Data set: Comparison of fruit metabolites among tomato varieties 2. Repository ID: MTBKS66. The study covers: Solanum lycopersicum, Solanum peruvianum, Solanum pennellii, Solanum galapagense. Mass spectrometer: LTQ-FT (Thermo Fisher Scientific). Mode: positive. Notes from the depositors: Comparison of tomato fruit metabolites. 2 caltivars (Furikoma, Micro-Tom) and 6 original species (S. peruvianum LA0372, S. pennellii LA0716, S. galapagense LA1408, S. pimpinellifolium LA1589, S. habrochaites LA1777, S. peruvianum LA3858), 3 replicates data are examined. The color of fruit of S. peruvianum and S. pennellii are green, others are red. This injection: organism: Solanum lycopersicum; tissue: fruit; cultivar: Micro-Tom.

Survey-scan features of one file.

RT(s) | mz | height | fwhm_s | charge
768 | 818.396 | 4.6e3 | 15 | -
770 | 171.076 | 1.4e4 | 37 | -
772 | 610.273 | 2.5e4 | 103 | -
772 | 324.207 | 1.3e4 | 24 | -
772 | 380.041 | 4.4e3 | 31 | -
772 | 142.096 | 3.4e3 | 9 | -
774 | 322.150 | 3.5e4 | 15 | -
774 | 538.119 | 1.6e4 | 10 | -
774 | 198.185 | 1.6e4 | 16 | -
774 | 381.036 | 1.4e4 | 26 | -
775 | 142.097 | 2.1e4 | 9 | -
775 | 1102.665 | 6.8e3 | 19 | -
777 | 885.366 | 4.2e4 | 10 | 1
777 | 315.048 | 3.6e4 | 7 | -
777 | 249.206 | 3.5e4 | 23 | -
777 | 570.203 | 3.1e4 | 7 | -
777 | 575.159 | 2.7e4 | 9 | -
777 | 408.187 | 2.5e4 | 10 | -
777 | 591.133 | 2.4e4 | 9 | -
777 | 299.074 | 1.5e4 | 12 | -
777 | 810.465 | 4.0e3 | 9 | -
779 | 207.159 | 1.2e4 | 34 | -
779 | 277.099 | 6.3e3 | 11 | -
781 | 195.088 | 1.3e4 | 62 | -
782 | 609.270 | 7.3e4 | 64 | -
782 | 469.353 | 2.4e4 | 70 | -
782 | 1103.701 | 1.2e4 | 33 | -
782 | 382.029 | 1.1e4 | 30 | -
784 | 377.041 | 5.2e4 | 14 | -
784 | 285.083 | 1.8e4 | 9 | -
784 | 810.448 | 5.9e3 | 15 | -
786 | 439.145 | 3.6e4 | 9 | -
786 | 267.236 | 4.5e3 | 10 | -
788 | 177.102 | 1.6e4 | 5 | -
788 | 453.187 | 1.4e4 | 8 | -
788 | 324.207 | 1.3e4 | 21 | -
788 | 610.302 | 4.8e3 | 11 | -
789 | 310.059 | 6.8e3 | 19 | -
789 | 236.114 | 5.7e3 | 24 | -
791 | 224.186 | 1.1e4 | 27 | -
